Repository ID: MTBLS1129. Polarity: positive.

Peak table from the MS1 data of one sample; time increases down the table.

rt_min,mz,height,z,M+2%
0.38,177.005,5.5e3,-,-
0.39,247.041,4.0e4,-,-
0.39,360.221,2.7e4,-,-
0.39,345.213,1.4e4,-,-
0.39,851.267,1.1e4,-,-
0.39,430.230,8.4e3,1,-
0.39,542.368,6.4e3,-,-
0.39,330.054,6.0e3,-,-
0.39,416.231,5.6e3,-,-
0.39,343.208,5.2e3,-,-
0.40,346.039,2.7e4,-,-
0.40,259.134,2.4e4,2,-
0.40,348.069,2.3e4,-,-
0.40,170.072,1.9e4,-,-
0.40,361.183,1.8e4,1,32
0.40,125.068,1.6e4,-,-
0.40,212.099,1.6e4,-,-
0.40,603.300,1.6e4,-,-
0.40,461.273,1.4e4,1,-
0.40,302.149,1.1e4,2,-
0.40,314.085,1.1e4,-,-
0.40,277.100,1.0e4,-,-
0.40,246.180,1.0e4,-,-
0.40,327.064,9.7e3,-,-
0.40,217.116,9.6e3,-,-
0.40,255.144,8.3e3,-,-
0.40,539.242,8.1e3,-,-
0.40,375.221,7.2e3,1,-
0.40,263.015,7.1e3,-,-
0.40,555.216,6.3e3,-,-
0.40,319.138,6.2e3,-,-
0.40,136.059,6.1e3,-,-
0.40,484.118,6.0e3,-,-
0.40,139.084,5.9e3,-,-
0.40,201.050,5.8e3,-,-
0.40,127.012,5.6e3,-,-
0.40,223.032,1.8e4,-,-
0.40,187.108,1.1e4,-,-
0.40,362.014,9.5e3,-,-
0.40,186.110,8.3e3,-,-
0.40,176.124,8.1e3,-,-
0.40,174.146,7.7e3,-,-
0.40,275.933,6.1e3,-,-
0.40,173.090,5.9e3,-,-
0.41,193.928,9.0e3,-,-
0.42,262.126,1.1e4,-,-
0.42,265.023,1.8e4,-,-
0.42,147.111,5.1e3,-,-
0.43,316.993,1.0e4,-,-
0.43,161.977,9.9e3,-,-
0.44,136.929,3.0e4,-,-
0.44,218.148,7.0e3,-,-
0.44,130.523,6.3e3,-,-
0.44,279.089,6.2e3,-,-
0.45,139.529,5.4e3,-,-
0.45,236.070,1.9e4,-,-
0.46,195.966,2.1e4,-,-
0.47,123.038,5.1e3,-,-
0.47,223.959,5.0e3,-,-
0.47,218.980,1.3e4,-,-
0.48,172.973,6.0e3,-,-
0.50,167.010,5.3e3,-,-
0.51,128.949,1.7e4,-,-
0.51,156.039,6.6e3,-,-
0.52,159.966,6.2e3,-,-
0.52,277.100,6.1e3,-,-
0.52,241.978,3.7e4,-,-
0.52,316.050,3.3e4,-,-
0.52,88.951,2.6e4,-,-
0.52,140.999,2.3e4,-,-
0.52,201.046,1.7e4,-,-
0.52,77.036,1.6e4,-,-
0.52,273.955,1.5e4,-,-
0.52,88.019,1.4e4,-,-
0.52,151.032,8.9e3,-,-
0.53,125.068,1.4e4,-,-
0.53,160.130,1.1e4,1,-
0.53,336.971,5.2e3,-,-
0.53,127.013,5.1e3,-,-
0.53,202.036,1.1e4,-,-
0.54,196.983,1.1e4,-,-
0.54,434.117,5.8e3,-,-
0.54,259.134,3.0e4,-,-
0.54,324.057,2.8e4,1,-
0.54,361.181,1.9e4,1,-
0.54,517.260,1.7e4,1,-
0.54,186.109,1.6e4,-,-
0.54,346.036,1.5e4,-,-
0.54,515.144,8.6e3,2,-
0.54,362.007,8.6e3,-,-
0.54,130.083,7.7e3,-,-
0.54,189.121,5.3e3,-,-
0.55,262.126,4.0e4,-,-
0.55,280.136,8.0e3,-,-
0.55,228.075,7.7e3,-,-
0.55,174.144,7.2e3,-,-
0.55,215.092,5.9e3,-,-
0.55,110.007,3.3e4,-,-
0.55,237.027,3.3e4,-,-
0.55,113.960,3.2e4,1,-
0.55,152.000,3.2e4,1,-
0.55,201.004,3.1e4,-,-
0.55,110.972,2.8e4,-,-
0.55,170.009,2.6e4,-,-
0.55,226.958,2.6e4,-,-
0.55,128.983,2.1e4,-,-
0.55,236.070,1.8e4,-,-
0.55,309.045,1.6e4,1,-
0.55,119.015,1.2e4,-,-
0.55,375.006,8.1e3,-,-
0.55,173.009,7.8e3,-,-
0.55,226.080,6.7e3,-,-
0.55,387.044,5.7e3,-,-
0.55,304.955,5.3e3,-,-
0.56,188.021,2.8e4,-,-
0.56,297.011,2.4e4,-,-
0.56,265.020,2.1e4,-,-
0.56,252.985,1.7e4,-,-
0.56,136.021,1.7e4,-,-
0.56,248.062,1.5e4,-,-
0.56,315.023,9.4e3,-,-
0.56,220.020,7.6e3,-,-
0.56,154.030,7.2e3,-,-
0.56,343.018,7.2e3,-,-
0.56,247.048,7.1e3,-,-
0.56,393.002,5.9e3,-,-
0.56,206.030,5.4e3,-,-
0.56,346.995,1.8e4,-,-
0.56,424.991,6.3e3,-,-
0.57,261.054,2.0e4,-,-
0.57,134.114,1.4e4,-,-
0.57,302.967,8.4e3,-,-
0.57,148.041,7.9e3,-,-
0.57,96.041,6.1e3,-,-
0.57,158.502,6.0e3,-,-
0.57,265.023,1.9e4,-,-
0.59,324.042,1.1e4,-,-
0.59,308.088,6.1e3,-,-
0.60,192.999,1.7e4,-,-
0.60,272.963,1.6e4,-,-
0.60,205.018,1.6e4,-,-
0.60,357.032,9.9e3,-,-
0.60,374.025,8.1e3,-,-
0.60,120.016,6.0e3,-,-
0.60,311.030,5.5e3,-,-
0.60,239.006,5.5e3,-,-
0.60,237.986,1.8e4,-,-
0.60,295.062,9.1e3,-,-
0.60,408.996,8.6e3,1,-
0.60,117.515,8.6e3,-,-
0.60,137.885,8.2e3,-,-
0.60,236.967,7.3e3,-,-
0.60,108.511,6.4e3,-,-
0.62,213.013,6.1e3,-,-
0.63,347.021,9.9e3,-,-
0.63,404.014,9.4e3,1,-
0.63,422.025,5.6e3,-,-
0.63,218.977,5.4e3,-,-
0.64,229.149,8.4e3,-,-
0.65,276.984,6.4e3,-,-
0.66,290.014,6.6e3,-,-
0.66,218.148,5.5e3,-,-
0.66,203.049,5.1e3,-,-
0.66,282.116,2.2e4,-,-
0.66,150.074,8.4e3,-,-
0.67,288.958,6.9e3,-,-
0.67,167.993,5.7e3,-,-
0.68,158.151,1.3e4,-,-
0.68,223.029,8.3e3,-,-
0.68,255.003,7.7e3,-,-
0.68,136.011,3.5e4,-,-
0.68,130.048,2.7e4,-,-
0.68,232.010,1.1e4,-,-
0.68,278.017,6.3e3,-,-
0.68,273.034,6.1e3,-,-
0.68,125.513,6.0e3,-,-
0.68,221.011,5.6e3,1,-
0.68,320.026,5.5e3,-,-
0.68,172.010,5.0e3,2,-
0.69,250.090,8.0e3,-,-
0.70,290.132,7.6e3,-,-
0.70,202.513,6.2e3,-,-
0.70,248.146,1.5e4,1,-
0.71,215.089,7.0e3,-,-
0.72,139.014,5.4e3,-,-
0.73,227.062,7.2e3,-,-
0.73,218.977,5.3e3,-,-
0.73,255.938,5.2e3,-,-
0.73,128.948,2.0e4,-,-
0.73,154.987,6.0e3,-,-
0.74,236.070,1.8e4,-,-
0.75,218.148,6.1e3,1,-
0.75,165.043,6.0e3,-,-
0.75,236.067,1.8e4,-,-
0.76,203.032,5.8e3,-,-
0.78,206.044,1.2e4,-,-
0.79,79.015,5.9e3,-,-
0.79,130.963,1.6e4,-,-
0.80,118.119,6.1e3,-,-
0.80,218.145,5.9e3,-,-
0.81,318.162,1.4e4,1,-
0.81,412.978,5.5e3,-,-
0.81,291.987,5.0e3,-,-
0.82,347.035,9.5e3,-,-
0.82,210.016,8.0e3,-,-
0.82,181.023,5.4e3,-,-
0.82,261.054,2.9e4,-,-
0.82,364.062,1.3e4,-,-
0.82,135.027,5.2e3,-,-
0.83,313.048,1.6e4,1,17
0.83,269.156,3.4e4,1,-
0.83,346.017,1.1e4,-,-
0.83,192.005,1.0e4,-,-
0.83,196.984,8.0e3,-,-
0.84,113.031,3.7e4,-,-
0.84,171.533,2.5e4,1,-
0.84,162.527,1.9e4,2,-
0.84,203.005,1.0e4,-,-
0.84,380.993,8.2e3,-,-
0.84,405.056,5.6e3,2,-
0.84,402.008,5.2e3,-,-
0.85,283.020,1.3e4,-,-
0.85,464.096,1.2e4,1,-
0.86,95.046,3.9e4,1,-
0.86,118.061,1.1e4,-,-
0.86,91.052,3.9e4,1,-
0.86,266.030,3.5e4,-,-
0.86,204.059,1.3e4,-,-
0.86,121.062,1.0e4,-,-
0.86,317.994,9.5e3,1,-
0.87,401.097,7.3e3,-,-
0.87,220.023,6.2e3,-,-
0.88,248.146,2.4e4,1,-
0.90,279.089,7.7e3,-,-
0.90,215.092,7.1e3,-,-
0.90,189.518,5.0e3,-,-
0.90,322.074,7.4e3,-,-
0.90,360.021,7.0e3,1,-
0.90,180.513,5.1e3,-,-
0.91,344.054,7.8e3,-,-
0.91,247.044,5.5e3,-,-
0.92,189.004,3.7e4,1,-
0.92,173.026,9.1e3,-,-
0.92,272.956,7.4e3,-,-
0.92,86.094,2.0e4,1,-
0.92,132.098,1.9e4,1,-
0.95,302.151,1.0e4,2,-
0.95,158.958,7.1e3,-,-
0.96,158.024,2.6e4,-,-
0.96,255.942,5.7e3,-,-
0.96,118.119,5.7e3,-,-
0.96,273.951,8.5e3,-,-
0.96,290.945,5.2e3,-,-
0.97,142.973,1.3e4,-,-
0.97,112.975,5.9e3,-,-
0.97,167.009,5.7e3,-,-
0.97,176.034,1.6e4,-,-
0.97,130.046,5.8e3,-,-
0.98,260.192,7.0e3,-,-
1.00,301.141,1.8e4,-,-
1.00,347.147,1.6e4,1,-
1.00,432.235,1.5e4,1,-
1.00,470.183,9.6e3,1,-
1.00,399.109,8.7e3,-,-
1.00,275.087,6.3e3,-,-
1.00,364.139,6.0e3,-,-
1.00,360.176,5.3e3,1,-
1.00,319.153,1.3e4,1,-
1.00,234.059,9.3e3,-,-
1.00,200.073,8.3e3,1,-
1.00,300.006,8.2e3,1,-
1.02,88.951,3.2e4,-,-
1.02,141.000,2.3e4,-,-
1.02,198.937,1.9e4,1,-
1.02,231.907,1.3e4,-,-
1.02,151.031,1.2e4,-,-
1.02,350.832,1.1e4,-,-
1.02,280.093,8.1e3,-,-
1.03,651.105,9.9e3,1,-
1.03,635.134,5.2e3,-,-
1.03,613.158,3.0e4,1,12
1.04,484.114,1.7e4,1,11
1.04,130.049,7.1e3,-,-
1.04,355.071,6.1e3,-,-
1.04,308.083,2.2e4,2,-
1.04,327.055,9.6e3,2,-
1.04,337.039,6.6e3,-,-
1.05,339.079,9.3e3,1,-
1.05,318.069,7.5e3,2,-
1.05,255.945,6.5e3,-,-
1.05,345.530,5.7e3,1,-
1.05,298.572,5.2e3,-,-
1.07,130.966,1.6e4,-,-
1.07,156.038,6.7e3,2,-
1.07,195.966,5.8e3,-,-
1.09,203.037,6.3e3,-,-
1.10,215.092,7.9e3,-,-
1.10,189.008,6.2e3,-,-
1.11,128.951,1.9e4,-,-
1.14,113.964,2.5e4,1,-
1.16,236.070,2.5e4,-,-
1.17,255.942,7.9e3,-,-
1.17,294.155,5.2e3,1,-
1.17,276.143,2.0e4,1,-
1.18,141.957,3.1e4,-,-
1.18,156.040,6.7e3,-,-
1.18,231.907,5.6e3,-,-
1.19,158.961,7.6e3,-,-
1.23,263.042,8.6e3,-,-
1.23,290.085,5.6e3,1,-
1.24,201.073,2.0e4,-,-
1.24,263.045,8.3e3,-,-
1.24,236.070,2.7e4,-,-
1.24,136.062,1.3e4,-,-
1.24,255.945,8.3e3,-,-
1.25,255.942,8.3e3,-,-
1.26,272.933,5.0e3,-,-
1.26,273.955,1.7e4,-,-
1.27,111.008,5.2e3,-,-
1.27,185.114,5.6e3,-,-
1.28,348.069,1.6e4,1,-
1.28,257.975,6.8e3,-,-
1.28,195.961,5.7e3,-,-
1.29,236.070,2.7e4,-,-
1.30,218.148,1.4e4,-,-
1.30,273.955,1.3e4,-,-
1.33,110.008,3.0e4,-,-
1.33,220.023,6.5e3,-,-
1.33,139.986,5.6e3,-,-
1.34,226.040,5.4e3,-,-
1.35,244.046,7.3e3,-,-
1.35,231.017,5.3e3,-,-
1.36,239.101,5.1e3,-,-
1.37,185.019,8.3e3,-,-
1.38,195.963,5.6e3,-,-
1.41,322.054,2.2e4,-,-
1.44,386.064,5.0e3,-,-
1.45,589.169,6.7e3,1,-
1.46,153.059,3.2e4,-,-
1.46,135.030,3.1e4,-,-
1.46,368.049,1.8e4,-,-
1.46,292.073,3.9e4,1,-
1.46,412.076,8.9e3,1,-
1.46,154.022,8.6e3,2,-
1.46,482.997,7.2e3,-,-
1.46,205.020,5.9e3,-,-
1.47,220.999,4.0e4,-,-
1.47,559.392,2.6e4,1,-
1.47,269.086,1.1e4,-,-
1.47,638.108,9.3e3,-,-
1.47,429.607,6.9e3,2,-
1.47,621.118,6.9e3,1,14
1.47,388.039,6.8e3,-,-
1.47,337.059,6.4e3,-,-
1.47,386.061,5.5e3,-,-
1.47,119.035,1.7e4,-,-
1.47,370.029,7.8e3,-,-
1.47,429.066,7.3e3,-,-
1.48,159.027,2.1e4,-,-
1.48,371.049,1.9e4,-,-
1.48,193.003,1.1e4,-,-
1.48,229.152,7.7e3,1,-
1.48,422.102,6.0e3,2,-
1.48,216.020,5.2e3,-,-
1.48,237.986,7.2e3,-,-
1.52,241.978,3.7e4,-,-
1.52,362.885,3.3e4,-,-
1.52,285.100,1.9e4,-,-
1.52,198.938,1.9e4,-,-
1.52,77.037,1.9e4,-,-
1.52,88.021,1.7e4,-,-
1.52,188.918,1.7e4,-,-
1.52,163.025,1.4e4,-,-
1.52,220.873,1.3e4,-,-
1.52,100.110,1.2e4,-,-
1.52,231.907,1.2e4,-,-
1.52,350.829,9.0e3,-,-
1.52,280.093,9.0e3,-,-
1.52,467.025,6.5e3,-,-
1.53,165.044,6.5e3,-,-
1.55,257.975,6.5e3,-,-
1.57,257.979,6.7e3,-,-
1.59,272.933,5.2e3,-,-
1.64,158.961,7.7e3,-,-
1.64,195.961,5.4e3,-,-
1.65,173.078,1.5e4,-,-
1.66,158.028,2.9e4,-,-
1.66,159.968,1.1e4,-,-
1.66,165.045,8.7e3,-,-
1.66,236.070,2.7e4,-,-
1.68,162.007,5.1e3,-,-
1.68,290.086,1.6e4,-,-
1.69,218.151,1.1e4,1,-
1.69,306.061,1.1e4,-,-
1.70,128.018,2.5e4,-,-
1.71,290.945,8.7e3,-,-
1.71,203.034,9.6e3,-,-
1.72,257.975,7.5e3,-,-
1.72,272.933,5.6e3,-,-
1.73,118.122,1.1e4,1,-
